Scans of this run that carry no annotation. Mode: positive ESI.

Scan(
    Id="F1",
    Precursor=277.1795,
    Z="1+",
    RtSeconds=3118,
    mzs=[57.0280, 68.9240, 84.0391, 85.1111, 88.0630, 90.9431, 95.0130, 114.9840, 117.9350, 125.0070, 132.0750, 134.9820, 136.8241, 146.8571, 154.1120, 156.8810, 159.9781, 164.0931, 164.9860, 171.9110, 173.9530, 178.0740, 182.8801, 185.1680, 194.0390, 204.9230, 213.1130, 218.1110, 221.0151, 221.8820, 222.2800, 233.1040, 236.0621, 237.0090, 250.2961, 260.1940],
    intensities=[589, 72, 63, 79, 114, 101, 90, 72, 66, 78, 85, 98, 59, 65, 70, 103, 158, 110, 72, 71, 101, 65, 119, 67, 69, 84, 73, 152, 193, 72, 115, 64, 1000, 151, 70, 116]
)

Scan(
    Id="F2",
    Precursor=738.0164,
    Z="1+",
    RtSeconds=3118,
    mzs=[73.9131, 88.0220, 103.1420, 357.8260, 384.9450, 385.9860, 395.6811, 399.7171, 426.7310, 428.0351, 434.7170, 442.7631, 443.8091, 468.7330, 469.7260, 473.9751, 483.8670, 484.9601, 511.0060, 511.8701, 513.8701, 526.0330, 526.8651, 540.8620, 553.0460, 553.6331, 553.9640, 555.9270, 558.9020, 586.1320, 613.4110, 615.1330, 619.5880, 621.0190, 623.8381, 659.8670],
    intensities=[260, 294, 379, 144, 140, 253, 153, 224, 264, 530, 140, 137, 377, 172, 646, 142, 180, 470, 235, 834, 200, 265, 1000, 145, 332, 261, 646, 140, 245, 195, 227, 199, 153, 219, 167, 303]
)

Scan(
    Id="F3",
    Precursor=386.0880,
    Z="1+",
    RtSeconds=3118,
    mzs=[73.0930, 74.0500, 91.0530, 91.9960, 99.1100, 144.8800, 149.1190, 150.0070, 166.9680, 167.9740, 221.1160, 222.0771, 225.0280, 226.1380, 227.0990, 227.9361, 239.0871, 240.0370, 245.2170, 281.9980, 295.2901, 296.1601, 299.1690, 300.0780, 326.9211, 340.1940, 357.7971, 359.7980, 368.2780],
    intensities=[159, 110, 111, 30, 44, 23, 146, 153, 128, 83, 215, 281, 516, 760, 81, 83, 273, 309, 23, 37, 34, 164, 104, 203, 41, 23, 1000, 51, 23]
)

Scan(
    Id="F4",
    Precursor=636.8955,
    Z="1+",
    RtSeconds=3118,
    mzs=[102.1181, 339.4141, 340.2240, 361.0850, 361.8820, 367.1861, 376.0010, 387.6571, 388.8520, 401.7290, 402.8290, 418.8760, 430.2160, 432.0790, 445.5430, 454.2420, 454.7570, 461.0141, 472.0290, 473.6651, 474.1381, 485.8190, 488.6810, 501.9320, 502.5861, 514.6541, 541.8930, 545.9401, 547.3770, 556.1400, 558.0140, 566.6540, 581.9810, 604.2790, 621.9580, 624.0340],
    intensities=[217, 822, 492, 317, 309, 385, 371, 293, 382, 256, 313, 291, 226, 297, 514, 274, 286, 282, 241, 554, 643, 306, 681, 286, 592, 301, 1000, 344, 247, 233, 260, 249, 292, 245, 825, 341]
)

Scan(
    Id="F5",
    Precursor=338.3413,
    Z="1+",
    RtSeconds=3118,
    mzs=[56.9380, 67.9140, 68.9281, 70.0201, 71.0741, 84.9980, 88.1210, 95.0461, 96.1250, 98.0980, 98.9140, 100.0401, 107.1160, 108.9770, 110.0650, 111.0390, 117.1070, 120.9431, 123.1001, 128.1321, 142.1630, 147.1570, 154.8740, 165.0370, 175.2150, 182.1521, 193.1161, 210.1490, 221.1910, 227.0381, 231.1711, 249.1970, 276.8790, 277.2010, 280.2800, 322.1371],
    intensities=[1000, 197, 272, 196, 164, 349, 668, 268, 133, 165, 193, 520, 170, 259, 187, 524, 163, 251, 182, 199, 155, 223, 187, 315, 278, 211, 344, 428, 569, 497, 141, 778, 265, 378, 157, 153]
)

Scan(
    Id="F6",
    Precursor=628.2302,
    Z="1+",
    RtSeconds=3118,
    mzs=[72.9730, 81.0201, 95.0590, 102.1030, 109.1101, 133.0320, 148.8580, 150.9421, 166.9620, 221.1070, 222.9980, 224.2041, 224.9940, 226.0620, 227.0920, 239.0131, 240.2081, 241.0201, 284.9700, 287.0970, 297.1050, 298.0610, 298.9870, 299.9130, 301.1690, 313.9711, 342.2510, 354.9810, 356.4170, 357.0950, 362.1420, 368.7001, 371.1330, 373.2701, 410.9611, 461.9110],
    intensities=[202, 140, 143, 255, 205, 179, 213, 289, 368, 172, 463, 179, 250, 266, 466, 338, 286, 1000, 170, 167, 457, 219, 709, 157, 215, 256, 169, 685, 145, 179, 169, 167, 205, 256, 255, 150]
)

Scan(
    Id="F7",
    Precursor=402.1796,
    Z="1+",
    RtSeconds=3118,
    mzs=[56.9700, 72.9360, 74.0410, 81.0620, 91.0820, 92.1070, 99.0061, 100.0020, 102.1121, 129.0260, 139.0531, 149.0361, 150.0540, 156.9631, 166.9390, 167.9541, 171.1510, 185.0381, 220.9050, 221.2211, 221.9490, 225.0480, 226.0060, 226.9600, 227.9500, 239.0910, 239.9621, 281.1190, 281.8701, 295.1570, 296.0340, 299.1151, 300.0220, 313.1000, 314.0090, 314.3540],
    intensities=[72, 170, 51, 48, 117, 53, 921, 315, 44, 107, 41, 264, 160, 47, 285, 78, 185, 164, 207, 169, 645, 981, 1000, 233, 215, 605, 831, 58, 63, 238, 945, 105, 263, 68, 179, 127]
)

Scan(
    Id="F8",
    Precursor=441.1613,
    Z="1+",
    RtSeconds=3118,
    mzs=[88.0141, 99.0650, 158.9620, 352.1350, 356.7670, 357.4171, 370.7910, 371.2120, 399.1541],
    intensities=[35, 1000, 20, 328, 204, 28, 34, 22, 21]
)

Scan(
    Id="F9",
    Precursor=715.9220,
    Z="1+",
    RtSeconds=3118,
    mzs=[120.9471, 356.7370, 384.1490, 384.8380, 398.8121, 399.7660, 400.0821, 400.9991, 425.8350, 426.6550, 427.0561, 441.8321, 468.7240, 469.1560, 472.7021, 483.7690, 495.7440, 496.9700, 509.8181, 510.5280, 510.9490, 511.5441, 514.5800, 514.9500, 515.8630, 522.7021, 525.7490, 537.8930, 542.8660, 563.9260, 564.7690, 565.0830, 578.8990, 579.3130, 591.9700, 606.0571],
    intensities=[95, 404, 125, 712, 124, 242, 104, 92, 94, 583, 281, 284, 603, 171, 93, 354, 101, 123, 114, 87, 1000, 97, 101, 406, 183, 131, 92, 86, 399, 226, 132, 96, 519, 108, 239, 388]
)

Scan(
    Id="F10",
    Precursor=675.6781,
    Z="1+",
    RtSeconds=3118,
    mzs=[81.1030, 95.0810, 135.1550, 147.0210, 160.9610, 184.0790, 233.1220, 243.0971, 355.0001, 355.7670, 356.6520, 369.3881, 370.2251, 370.8830, 382.7400, 383.7541, 397.9680, 398.8120, 399.7231, 425.8160, 440.8680, 441.7201, 454.9150, 466.8391, 467.9190, 481.7480, 482.7740, 483.9510, 509.8780, 510.9420, 523.9800, 524.7940, 525.1910, 552.0181, 566.1600, 583.9481],
    intensities=[37, 63, 72, 131, 68, 276, 54, 43, 53, 233, 47, 701, 55, 67, 88, 628, 42, 364, 143, 624, 297, 98, 32, 59, 647, 37, 201, 50, 788, 34, 45, 262, 206, 1000, 44, 82]
)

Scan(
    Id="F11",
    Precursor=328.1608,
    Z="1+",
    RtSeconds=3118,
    mzs=[56.9420, 68.9910, 71.0321, 72.9240, 91.0090, 97.0610, 99.0490, 111.0341, 122.9941, 153.8680, 166.8941, 221.0201, 225.0140, 227.0100, 230.2231, 233.9450, 238.1940, 239.0271, 252.1511],
    intensities=[42, 59, 24, 84, 59, 21, 156, 30, 20, 43, 21, 720, 329, 40, 35, 37, 48, 1000, 24]
)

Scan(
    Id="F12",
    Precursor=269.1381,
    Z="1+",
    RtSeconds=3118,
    mzs=[54.9220, 55.9540, 56.9731, 59.9550, 71.0610, 81.0160, 83.9570, 84.9620, 89.0610, 97.0001, 97.9281, 98.9950, 100.0041, 103.0411, 109.9790, 111.0390, 130.9551, 135.1300, 137.0620, 140.9021, 142.8391, 147.0380, 153.0951, 158.0720, 159.1080, 167.9360, 169.0851, 188.0830, 192.0110, 200.0900, 206.2060, 207.0750, 210.2040, 228.1651, 242.0851, 252.0701],
    intensities=[515, 167, 1000, 67, 425, 145, 141, 239, 219, 185, 115, 974, 593, 170, 187, 176, 75, 180, 89, 120, 75, 79, 59, 436, 127, 462, 66, 100, 75, 117, 84, 63, 124, 258, 62, 228]
)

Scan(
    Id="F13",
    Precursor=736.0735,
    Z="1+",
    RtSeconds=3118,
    mzs=[74.0420, 88.0210, 102.1121, 355.9661, 383.6761, 384.1030, 385.0991, 395.8740, 399.8750, 412.2760, 413.8170, 425.7991, 434.8410, 455.7420, 467.8851, 468.7720, 474.0441, 482.9310, 507.1200, 508.9911, 509.8701, 511.9930, 517.7360, 520.6050, 524.9090, 525.8660, 538.8040, 551.9580, 552.7410, 553.2231, 564.4390, 584.1050, 619.1851, 620.7770, 645.5101, 657.9551],
    intensities=[201, 300, 1000, 119, 120, 39, 40, 56, 36, 35, 32, 113, 38, 32, 101, 56, 39, 60, 42, 35, 114, 34, 44, 39, 243, 69, 48, 147, 45, 43, 30, 37, 53, 92, 33, 37]
)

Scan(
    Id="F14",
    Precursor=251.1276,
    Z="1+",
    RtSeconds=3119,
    mzs=[56.9730, 58.9520, 81.0520, 83.0500, 94.9810, 99.0490, 116.9820, 120.1001, 121.0930, 123.0791, 135.0800, 149.0020, 151.9281, 153.0210, 163.1830, 174.9060, 177.0710, 191.2031, 195.1180, 205.2280, 233.1021],
    intensities=[130, 1000, 28, 27, 76, 287, 53, 106, 23, 22, 41, 230, 21, 80, 21, 34, 29, 44, 40, 22, 97]
)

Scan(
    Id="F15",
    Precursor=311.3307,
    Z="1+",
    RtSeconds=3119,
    mzs=[56.9740, 69.1001, 71.0640, 72.9430, 83.0031, 85.0650, 91.0340, 97.0550, 101.0270, 221.1040, 225.0180, 227.0591, 238.9950, 293.1280],
    intensities=[37, 40, 53, 85, 35, 39, 297, 29, 37, 823, 446, 77, 1000, 31]
)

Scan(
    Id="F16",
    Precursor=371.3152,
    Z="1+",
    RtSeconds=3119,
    mzs=[57.0460, 71.0140, 72.9500, 73.9541, 74.9691, 83.0870, 88.0640, 90.9631, 91.9971, 92.9980, 101.0871, 102.1220, 111.0450, 111.9901, 129.0930, 130.0201, 146.8870, 149.0011, 150.9270, 167.1461, 169.0581, 187.1121, 269.0591, 270.8340, 285.0121, 285.8671, 286.9901, 301.0331, 302.2210, 304.8961, 311.2931, 340.9090, 354.9310, 355.4071, 357.1040, 359.6620],
    intensities=[128, 87, 558, 110, 158, 82, 57, 698, 57, 196, 129, 150, 348, 170, 357, 111, 59, 245, 86, 59, 131, 137, 60, 235, 405, 67, 1000, 91, 54, 54, 63, 72, 227, 92, 493, 270]
)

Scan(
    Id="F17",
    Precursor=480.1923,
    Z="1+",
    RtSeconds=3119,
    mzs=[74.0581, 87.9521, 89.0130, 114.0851, 142.0060, 143.0440, 150.9380, 167.0920, 168.8830, 222.8801, 223.9200, 224.9830, 226.1691, 226.9290, 228.1311, 228.9820, 238.8341, 239.2180, 241.0600, 242.9051, 297.0101, 298.9690, 299.3331, 301.0051, 303.1230, 353.9100, 355.0331, 356.8791, 371.2550, 371.6981, 373.0621, 376.1220, 387.8530, 395.7210, 419.9911, 462.2740],
    intensities=[253, 202, 344, 205, 539, 217, 427, 257, 246, 723, 298, 255, 237, 802, 175, 192, 176, 381, 683, 323, 370, 235, 244, 1000, 622, 325, 338, 321, 211, 197, 571, 198, 198, 297, 293, 219]
)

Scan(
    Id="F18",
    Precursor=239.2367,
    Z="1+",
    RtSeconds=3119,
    mzs=[45.0160, 54.9310, 56.9311, 58.9561, 59.9750, 66.9371, 69.1031, 71.0151, 72.9731, 81.0350, 82.9490, 84.9630, 89.0001, 91.0520, 95.0281, 97.1230, 102.1100, 105.0031, 121.0991, 123.0980, 133.1200, 137.0491, 143.0110, 146.0800, 149.0390, 150.9731, 152.0761, 155.0621, 158.9051, 161.0760, 163.0861, 165.0040, 177.1861, 196.9601, 210.9561, 221.0741],
    intensities=[290, 59, 223, 43, 36, 46, 110, 69, 394, 51, 52, 39, 265, 497, 147, 66, 773, 181, 55, 84, 121, 83, 42, 28, 54, 70, 29, 67, 37, 41, 63, 50, 29, 55, 40, 1000]
)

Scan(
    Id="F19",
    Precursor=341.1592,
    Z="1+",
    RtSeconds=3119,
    mzs=[54.9451, 56.9630, 58.0500, 69.0641, 70.9340, 73.0430, 74.0540, 85.0780, 87.9440, 91.0581, 92.0500, 98.9530, 100.0351, 101.0350, 111.1520, 114.0720, 124.0500, 139.9910, 160.9190, 177.0871, 190.0640, 201.0760, 226.2020, 230.0361, 240.1200, 254.0521, 256.1350, 281.1930, 281.9870, 296.0620, 300.6941, 313.8061, 323.9751, 325.3050, 325.7940, 326.1080],
    intensities=[129, 174, 35, 55, 117, 1000, 197, 173, 66, 766, 383, 660, 305, 32, 33, 117, 42, 32, 34, 35, 31, 32, 47, 84, 31, 40, 35, 30, 45, 35, 48, 53, 38, 50, 75, 232]
)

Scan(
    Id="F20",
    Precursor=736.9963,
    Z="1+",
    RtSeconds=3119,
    mzs=[101.0061, 101.8840, 103.0131, 124.8931, 356.7071, 371.1850, 371.8480, 384.3980, 384.9130, 399.8790, 411.2620, 412.9871, 424.7100, 426.7440, 462.7450, 468.7100, 469.0940, 483.8441, 484.1890, 497.7811, 499.0530, 510.6130, 510.9710, 525.4830, 525.8730, 532.1670, 540.2440, 543.0260, 546.6230, 552.9370, 558.0300, 584.9091, 605.8010, 655.1431, 658.9180, 676.7031],
    intensities=[71, 76, 201, 49, 273, 57, 51, 118, 293, 190, 51, 80, 48, 388, 55, 274, 199, 156, 125, 80, 59, 99, 320, 59, 345, 60, 48, 49, 49, 1000, 56, 157, 96, 73, 71, 70]
)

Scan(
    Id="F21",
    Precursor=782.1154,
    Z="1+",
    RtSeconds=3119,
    mzs=[88.0620, 184.0430, 426.6691, 511.1570, 525.7711, 552.8480, 553.1600, 584.9780],
    intensities=[330, 1000, 29, 76, 54, 146, 98, 112]
)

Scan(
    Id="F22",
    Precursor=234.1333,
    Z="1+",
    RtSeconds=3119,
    mzs=[44.9010, 55.0091, 57.0330, 57.9390, 70.8871, 83.0161, 89.1000, 93.1211, 96.9301, 101.0000, 111.0320, 129.0861, 133.0021, 146.9641, 149.9531, 154.9680, 173.0190, 174.1730, 176.0260, 178.0190, 198.9940, 206.0680, 216.0471, 217.0540, 219.0690],
    intensities=[209, 121, 108, 26, 22, 61, 86, 55, 24, 110, 296, 97, 28, 70, 21, 770, 1000, 31, 36, 91, 45, 77, 45, 612, 41]
)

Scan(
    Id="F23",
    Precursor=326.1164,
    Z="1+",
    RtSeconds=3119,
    mzs=[57.0051, 58.9141, 70.9680, 85.1121, 87.9690, 88.8960, 102.0001, 121.1070, 164.9850, 182.9870, 209.8631, 235.1371, 241.9960, 283.7460, 284.0730, 298.3730],
    intensities=[82, 164, 24, 46, 38, 41, 31, 20, 30, 43, 21, 22, 1000, 40, 47, 21]
)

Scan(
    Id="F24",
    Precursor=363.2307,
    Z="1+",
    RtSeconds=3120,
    mzs=[56.9641, 71.0611, 148.9910, 193.1720, 194.8450, 214.0130, 250.9770, 251.3170, 272.0430, 291.1411, 307.2490, 317.2000, 319.3930, 321.0930, 344.8241, 345.3441],
    intensities=[525, 24, 1000, 21, 34, 23, 121, 36, 20, 23, 66, 22, 24, 40, 20, 35]
)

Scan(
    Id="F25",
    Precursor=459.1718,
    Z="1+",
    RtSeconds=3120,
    mzs=[72.9161, 74.0240, 88.1190, 91.0820, 118.9910, 149.0180, 150.0510, 159.0141, 166.9600, 168.1220, 202.1441, 216.1010, 221.0770, 222.0210, 225.0880, 226.0450, 226.7561, 227.2290, 228.1070, 239.0430, 240.0140, 281.0250, 282.1220, 284.1860, 285.2111, 286.0590, 295.0291, 295.8760, 296.1980, 299.0280, 300.0461, 334.7380, 358.7231, 370.1411, 383.2480, 439.2610],
    intensities=[191, 65, 141, 303, 58, 624, 379, 262, 532, 276, 74, 80, 362, 345, 1000, 962, 103, 112, 76, 710, 666, 78, 86, 114, 53, 51, 155, 108, 125, 457, 906, 68, 100, 156, 52, 79]
)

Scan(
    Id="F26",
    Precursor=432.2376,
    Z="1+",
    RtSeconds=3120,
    mzs=[73.0311, 86.1161, 88.0010, 91.0381, 98.8770, 99.9211, 102.0771, 119.1251, 129.0390, 133.1500, 135.0410, 146.8910, 149.8710, 177.0690, 185.0081, 195.1230, 198.9531, 202.1880, 226.9380, 280.9831, 342.2840, 343.1541, 355.1650, 359.7761, 360.1910, 361.0730, 361.7680, 362.2361, 372.0231, 415.2121],
    intensities=[45, 31, 35, 59, 61, 24, 98, 1000, 63, 29, 327, 24, 20, 20, 45, 35, 29, 44, 30, 89, 35, 33, 31, 60, 64, 26, 111, 34, 25, 26]
)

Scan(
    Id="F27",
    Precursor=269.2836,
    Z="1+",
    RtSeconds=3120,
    mzs=[56.9170, 69.0181, 83.0800, 85.0100, 95.0860, 99.0070, 125.0181, 213.1700],
    intensities=[57, 25, 34, 24, 22, 1000, 20, 26]
)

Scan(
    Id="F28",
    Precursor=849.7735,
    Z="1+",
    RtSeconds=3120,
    mzs=[70.9950, 80.9860, 83.0670, 87.9630, 95.1251, 107.0570, 109.0661, 127.0961, 128.1351, 135.0351, 151.9920, 184.0740, 221.0411, 264.3160, 265.3120, 313.0600, 329.7340, 491.5780, 525.2130, 548.7090, 549.5240, 550.5800, 551.5600, 552.5790, 570.4020, 575.6561, 576.4941, 576.9260, 577.5731, 578.8041, 586.0231, 604.6451, 605.9840, 723.7220, 730.4590, 832.0820],
    intensities=[59, 71, 99, 61, 152, 34, 113, 37, 72, 52, 57, 288, 47, 35, 54, 33, 37, 38, 33, 35, 110, 388, 35, 331, 53, 362, 1000, 44, 166, 70, 48, 134, 47, 43, 38, 44]
)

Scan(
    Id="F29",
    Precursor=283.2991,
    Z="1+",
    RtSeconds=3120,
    mzs=[54.8960, 88.0451, 142.0921],
    intensities=[102, 376, 1000]
)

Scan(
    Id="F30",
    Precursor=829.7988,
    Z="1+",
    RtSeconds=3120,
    mzs=[94.9260, 97.0671, 109.0641, 125.0340, 136.9551, 184.0520, 184.9881, 209.2470, 225.0470, 272.0760, 299.2170, 523.5070, 524.1320, 570.5770, 611.9090, 624.3730, 646.4031, 646.7500],
    intensities=[47, 46, 60, 24, 36, 322, 31, 22, 34, 31, 22, 344, 48, 1000, 24, 26, 29, 39]
)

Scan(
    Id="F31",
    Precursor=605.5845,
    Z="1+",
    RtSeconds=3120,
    mzs=[70.9850, 78.9910, 81.0020, 83.0670, 97.0590, 102.1090, 109.0530, 123.0210, 131.1690, 135.0330, 137.0170, 149.1040, 165.1210, 247.0310, 265.1671, 285.1100, 299.3400, 304.9050, 345.8800, 346.3270, 402.7430, 416.0630, 430.8810, 444.9520, 473.0331, 485.4321, 500.1220, 508.4430, 521.7991, 528.3650, 541.6530, 559.1071, 563.9750, 566.4530, 570.6520, 579.3470],
    intensities=[64, 56, 234, 212, 249, 154, 196, 132, 68, 84, 70, 121, 66, 61, 214, 58, 1000, 57, 56, 921, 76, 152, 78, 63, 61, 57, 59, 66, 97, 137, 79, 83, 59, 72, 863, 155]
)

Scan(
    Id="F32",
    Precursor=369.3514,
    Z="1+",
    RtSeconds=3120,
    mzs=[54.9880, 57.0021, 71.0910, 73.0220, 82.9840, 90.9871, 101.0441, 111.0711, 129.0580, 147.0260, 149.0410, 151.0830, 166.9590, 168.9670, 268.9791, 282.9700, 285.0040, 299.0551, 301.0391, 355.1070, 357.7401],
    intensities=[38, 152, 181, 263, 47, 262, 415, 685, 1000, 389, 92, 49, 86, 58, 65, 32, 385, 56, 108, 154, 207]
)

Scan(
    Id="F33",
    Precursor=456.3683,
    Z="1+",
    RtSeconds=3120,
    mzs=[56.9020, 73.9910, 88.0930, 102.0561, 202.0410, 213.0090, 230.9791, 232.2291, 240.1781, 277.2241, 284.7731, 298.0300, 306.2300, 331.3270, 356.6731, 400.8181, 414.4371, 438.0850],
    intensities=[46, 123, 100, 1000, 21, 28, 84, 23, 23, 22, 36, 20, 34, 31, 92, 22, 24, 33]
)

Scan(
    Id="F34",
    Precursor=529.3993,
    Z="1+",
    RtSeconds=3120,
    mzs=[57.0010, 59.8990, 73.8901, 84.9030, 86.9040, 88.0900, 95.0720, 103.1040, 104.0990, 133.1000, 135.0860, 145.0090, 164.0300, 165.0050, 184.0141, 198.9910, 301.1521, 307.1121, 368.3710, 388.0960, 392.9820, 422.9220, 439.2020, 448.2191, 469.2901, 511.3560, 511.7920, 514.4660],
    intensities=[30, 45, 29, 65, 62, 170, 28, 939, 757, 77, 92, 83, 30, 25, 1000, 24, 22, 21, 22, 25, 21, 23, 24, 41, 35, 214, 42, 28]
)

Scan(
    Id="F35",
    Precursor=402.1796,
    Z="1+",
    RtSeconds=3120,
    mzs=[71.0340, 73.9840, 83.1150, 85.0130, 95.0060, 101.0460, 102.1250, 130.8901, 143.1390, 145.0740, 149.0370, 150.0070, 167.0071, 172.0411, 222.2131, 222.9950, 223.9120, 224.2780, 225.0930, 226.0480, 226.9510, 227.9720, 228.9910, 240.0050, 241.1461, 242.1220, 267.3310, 282.9220, 297.0831, 298.0350, 300.1861, 301.0920, 302.0851, 315.9490, 319.3621, 387.1271],
    intensities=[655, 153, 127, 199, 129, 142, 328, 115, 115, 138, 956, 170, 258, 180, 174, 514, 251, 326, 472, 477, 714, 650, 185, 166, 312, 455, 125, 151, 487, 1000, 537, 179, 408, 205, 167, 126]
)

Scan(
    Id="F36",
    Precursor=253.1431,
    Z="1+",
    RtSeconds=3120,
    mzs=[42.9130, 54.9670, 56.9901, 58.9741, 59.9981, 67.0580, 68.9400, 70.9780, 81.0110, 84.9630, 93.0640, 96.9090, 99.1220, 105.0471, 110.9940, 121.1141, 123.0201, 133.1040, 137.0510, 141.0310, 147.0371, 149.1371, 150.9001, 154.9910, 169.0980, 179.0461, 188.9880, 191.1090, 193.0351, 197.0720, 211.0000, 217.2400, 224.1291, 225.0830, 229.0320, 235.2330],
    intensities=[86, 274, 989, 215, 95, 101, 386, 163, 510, 189, 89, 152, 1000, 149, 196, 91, 314, 230, 259, 776, 202, 153, 176, 111, 98, 399, 85, 93, 154, 949, 135, 116, 91, 233, 97, 89]
)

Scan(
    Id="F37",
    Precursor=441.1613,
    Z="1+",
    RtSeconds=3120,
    mzs=[59.0020, 60.0480, 68.9730, 73.0100, 84.9950, 88.0580, 89.0451, 99.0230, 100.1261, 116.0880, 117.1590, 133.1030, 175.1060, 181.0671, 184.1511, 203.1400, 229.1890, 292.0561, 303.7320, 326.1210, 332.4000, 333.0951, 352.0351, 353.0830, 355.9460, 357.8350, 358.1820, 359.6650, 364.8570, 372.0120, 373.9860, 385.0201, 389.2610, 400.0941, 424.0090, 424.4241],
    intensities=[359, 52, 27, 31, 44, 1000, 58, 708, 397, 27, 180, 45, 98, 40, 24, 37, 62, 29, 32, 29, 36, 37, 53, 444, 54, 187, 40, 49, 26, 165, 29, 29, 32, 127, 30, 26]
)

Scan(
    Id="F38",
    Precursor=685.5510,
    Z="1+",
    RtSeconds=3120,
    mzs=[71.0490, 72.9730, 88.1040, 102.0811, 109.0020, 155.1010, 221.0290, 223.1690, 224.9851, 238.9781, 240.1470, 272.1090, 281.9140, 285.0001, 286.1351, 287.2820, 295.2800, 300.2570, 328.3530, 341.9041, 356.0640, 359.0420, 359.7020, 360.1980, 373.0700, 411.3250, 429.1501, 430.0481, 445.0310, 570.4870, 570.8050, 591.3781, 625.3440, 657.8880, 667.3970, 667.8780],
    intensities=[91, 116, 72, 63, 60, 64, 271, 76, 86, 170, 158, 77, 67, 105, 84, 73, 67, 119, 68, 76, 552, 348, 113, 334, 63, 142, 225, 373, 105, 792, 1000, 60, 103, 62, 162, 63]
)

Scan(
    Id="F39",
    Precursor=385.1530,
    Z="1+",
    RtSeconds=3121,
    mzs=[56.9361, 72.9780, 91.0840, 99.0910, 100.0600, 149.0880, 151.1430, 166.9570, 168.1390, 169.0261, 219.8431, 221.0590, 222.0500, 222.9840, 225.0200, 226.0231, 227.0681, 227.9340, 229.0440, 239.1250, 239.9990, 241.0730, 243.1321, 245.9861, 265.9010, 297.1630, 297.8860, 298.3351, 298.9970, 300.1650, 300.8770, 301.1960, 313.0571, 315.1440, 358.8340, 369.2610],
    intensities=[42, 178, 151, 52, 43, 230, 104, 189, 89, 56, 35, 222, 95, 262, 547, 271, 1000, 48, 48, 162, 86, 341, 61, 63, 36, 136, 86, 88, 171, 37, 115, 113, 34, 35, 345, 91]
)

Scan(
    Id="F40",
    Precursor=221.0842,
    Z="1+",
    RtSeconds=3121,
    mzs=[54.9691, 56.9380, 58.9491, 72.9961, 74.0420, 74.9510, 81.1060, 82.9840, 89.1060, 90.9990, 92.0550, 93.0451, 97.0670, 98.9030, 109.1391, 111.0220, 121.0541, 135.1550, 144.9881, 148.9510, 163.0330, 176.9890, 208.9630, 210.9431],
    intensities=[22, 57, 38, 251, 33, 77, 39, 20, 44, 224, 31, 164, 28, 23, 37, 23, 68, 26, 22, 1000, 22, 66, 76, 25]
)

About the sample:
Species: Homo sapiens
Instrument: Orbitrap Eclipse
Method: MS/MS in quadrupole linear ion trap
Material: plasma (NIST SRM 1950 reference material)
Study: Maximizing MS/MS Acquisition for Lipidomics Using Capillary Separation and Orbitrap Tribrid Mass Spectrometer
